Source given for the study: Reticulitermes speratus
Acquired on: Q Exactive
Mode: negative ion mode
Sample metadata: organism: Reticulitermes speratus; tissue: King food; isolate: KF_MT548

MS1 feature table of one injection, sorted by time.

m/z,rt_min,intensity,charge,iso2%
322.8885,2.59,9.7e4,-,-
307.8576,2.71,4.6e5,-,-
320.8881,2.71,2.5e5,-,-
455.7898,2.71,9.4e4,-,-
233.1555,2.73,3.7e5,-,-
447.1372,2.73,2.2e5,1,-
336.8604,2.73,2.1e5,-,-
420.2531,2.80,3.3e5,1,6
374.2471,2.80,1.4e5,1,-
250.1460,2.87,8.8e4,-,-
660.7136,3.16,3.3e6,-,-
469.7839,3.16,2.3e6,-,-
352.8555,3.16,2.1e6,1,-
529.8055,3.16,1.2e6,1,-
231.9323,3.16,1.0e6,-,-
511.7953,3.16,9.8e5,1,-
658.7184,3.16,9.4e5,-,-
656.7197,3.16,8.6e5,-,-
348.8613,3.16,6.8e5,-,-
467.7885,3.16,4.9e5,-,-
500.7878,3.16,4.6e5,1,47
515.7898,3.16,3.3e5,-,-
390.8728,3.16,3.3e5,1,6
350.8600,3.16,3.2e5,-,-
507.8006,3.16,3.0e5,1,53
465.7894,3.16,3.0e5,-,-
309.8580,3.16,3.0e5,-,-
395.7830,3.16,3.0e5,-,-
362.8775,3.16,2.9e5,-,-
455.8048,3.16,2.8e5,-,-
441.7892,3.16,2.7e5,-,-
496.7929,3.16,2.5e5,1,100
527.8106,3.16,2.3e5,-,-
351.8694,3.16,1.7e5,-,-
366.9076,3.16,1.6e5,1,-
285.9101,3.16,1.5e5,-,-
379.8654,3.16,1.5e5,-,-
525.8120,3.16,1.5e5,-,-
340.8611,3.16,1.4e5,-,-
232.9318,3.16,1.2e5,1,-
236.9308,3.16,1.1e5,-,-
338.8758,3.16,1.1e5,1,-
615.7160,3.16,1.1e5,-,-
457.7877,3.16,1.0e5,-,-
311.8536,3.16,1.0e5,-,-
416.8489,3.16,9.3e4,-,-
611.7212,3.16,9.2e4,-,-
356.8328,3.16,9.1e4,-,-
420.8437,3.16,9.0e4,-,-
346.8660,3.16,8.5e4,-,-
365.8861,3.25,1.2e5,-,-
323.9020,3.25,9.5e4,-,-
293.1776,3.75,1.5e5,1,-
431.1868,4.52,1.8e5,1,-
256.9563,4.55,2.9e5,-,-
348.8612,5.10,1.7e5,-,-
469.7838,5.10,9.6e4,-,-
511.7956,5.10,8.9e4,1,-
235.9268,5.75,3.6e6,1,2
352.8555,5.75,2.6e6,1,-
469.7838,5.75,2.1e6,-,-
231.9324,5.75,1.8e6,-,-
249.9791,5.75,1.6e6,1,1
500.7875,5.75,1.5e6,-,-
511.7952,5.75,1.3e6,1,-
529.8056,5.75,1.3e6,-,-
348.8612,5.75,9.3e5,-,-
502.7826,5.75,5.7e5,-,-
390.8727,5.75,4.9e5,1,7
309.8580,5.75,3.5e5,1,34
350.8597,5.75,3.4e5,-,-
507.8007,5.75,3.3e5,1,71
366.9076,5.75,3.1e5,-,-
362.8774,5.75,3.1e5,1,-
498.7888,5.75,3.0e5,1,-
379.8649,5.75,2.8e5,1,-
465.7893,5.75,2.6e5,-,-
496.7930,5.75,2.4e5,-,-
232.9319,5.75,2.4e5,1,-
351.8696,5.75,2.4e5,-,-
233.9314,5.75,2.2e5,-,-
221.9474,5.75,2.1e5,-,-
239.9039,5.75,1.9e5,-,-
525.8115,5.75,1.8e5,-,-
346.8659,5.75,1.4e5,-,-
436.8178,5.75,1.3e5,-,-
306.8606,5.75,1.2e5,-,-
247.9837,5.75,1.1e5,-,-
342.8567,5.75,1.0e5,-,-
338.8763,5.75,1.0e5,1,-
337.8640,5.75,8.6e4,-,-
320.8656,5.75,8.5e4,-,-
265.1492,6.02,7.9e5,1,3
311.1705,8.01,1.6e5,1,6
293.1809,10.01,2.8e5,1,-
325.1861,10.01,1.8e5,1,-
469.7831,10.09,1.2e7,-,-
511.7945,10.09,1.0e7,-,-
500.7874,10.09,7.4e6,-,-
529.8054,10.09,5.5e6,-,-
352.8554,10.09,4.5e6,1,-
557.8370,10.09,2.2e6,-,-
509.8003,10.09,1.9e6,1,-
249.9792,10.09,1.8e6,1,1
231.9324,10.09,1.6e6,-,-
507.8010,10.09,1.5e6,-,-
390.8728,10.09,1.3e6,1,7
348.8612,10.09,1.3e6,-,-
498.7908,10.09,1.2e6,1,-
455.8050,10.09,1.2e6,-,-
496.7933,10.09,9.0e5,-,-
350.8601,10.09,6.3e5,-,-
366.9076,10.09,5.5e5,1,-
379.8649,10.09,5.1e5,1,30
362.8775,10.09,3.9e5,1,-
504.7824,10.09,3.5e5,-,-
309.8580,10.09,3.2e5,-,-
505.8056,10.09,2.9e5,1,-
453.8096,10.09,2.6e5,-,-
351.8701,10.09,2.4e5,-,-
494.7941,10.09,2.3e5,-,-
233.9314,10.09,2.0e5,-,-
338.8759,10.09,1.9e5,1,-
337.8641,10.09,1.7e5,-,-
221.9475,10.09,1.7e5,-,-
232.9320,10.09,1.6e5,-,-
342.8565,10.09,1.4e5,-,-
388.8772,10.09,1.4e5,-,-
306.8608,10.09,1.2e5,-,-
506.7814,10.09,1.1e5,-,-
521.8164,10.09,1.1e5,-,-
650.7362,10.09,1.0e5,1,-
457.7888,10.09,1.0e5,-,-
247.9838,10.09,9.5e4,-,-
311.8537,10.09,9.1e4,-,-
500.7878,10.69,6.1e5,-,-
469.7840,10.69,5.9e5,1,-
511.7953,10.69,4.1e5,1,-
529.8058,10.69,2.7e5,-,-
465.7897,10.69,2.0e5,-,-
507.8011,10.69,1.8e5,-,-
498.7896,10.69,1.1e5,-,-
525.8116,10.69,8.6e4,-,-
352.8557,10.81,8.1e5,1,-
660.7138,10.81,5.7e5,-,-
656.7196,10.81,3.0e5,-,-
348.8613,10.81,2.7e5,-,-
390.8730,10.81,1.9e5,1,-
658.7189,10.81,1.8e5,-,-
366.9076,10.81,1.1e5,-,-
350.8602,10.81,1.1e5,-,-
509.8005,10.81,9.6e4,-,-
511.7953,11.17,4.0e5,1,-
348.8612,11.17,3.5e5,-,-
469.7840,11.17,2.5e5,-,-
500.7879,11.17,1.5e5,-,-
507.8012,11.17,1.5e5,1,63
390.8728,11.17,1.2e5,-,-
529.8056,11.17,1.2e5,-,-
352.8556,11.41,5.7e5,1,-
469.7840,11.41,4.6e5,-,-
511.7954,11.41,3.6e5,-,-
500.7878,11.41,2.5e5,-,-
348.8612,11.41,2.2e5,-,-
529.8058,11.41,2.2e5,-,-
390.8731,11.41,1.5e5,-,-
507.8012,11.41,1.5e5,-,-
366.9077,11.41,8.5e4,-,-
469.7838,11.85,1.2e6,-,-
352.8556,11.85,8.4e5,1,-
500.7877,11.85,8.3e5,-,-
511.7953,11.85,8.2e5,1,-
660.7139,11.85,7.9e5,-,-
529.8058,11.85,5.0e5,-,-
465.7896,11.85,3.5e5,-,-
502.7832,11.85,3.1e5,-,-
348.8613,11.85,3.0e5,-,-
498.7882,11.85,2.6e5,1,-
557.8372,11.85,2.4e5,-,-
507.8010,11.85,2.1e5,1,81
390.8731,11.85,2.0e5,1,9
496.7930,11.85,1.4e5,-,-
366.9078,11.85,1.1e5,-,-
350.8601,11.85,1.0e5,-,-
339.2018,12.07,1.9e5,1,-
469.7840,13.21,1.1e5,-,-
511.7957,13.21,1.0e5,-,-
500.7880,13.21,9.4e4,-,-
500.7877,13.33,1.1e6,-,-
469.7839,13.33,9.7e5,-,-
511.7954,13.33,7.8e5,-,-
352.8557,13.33,5.1e5,1,-
529.8056,13.33,4.3e5,-,-
660.7138,13.33,3.1e5,-,-
498.7890,13.33,2.4e5,-,-
509.8000,13.33,1.3e5,1,-
496.7931,13.33,1.2e5,-,-
469.7838,13.56,3.8e5,-,-
511.7952,13.56,3.7e5,-,-
500.7876,13.56,2.9e5,-,-
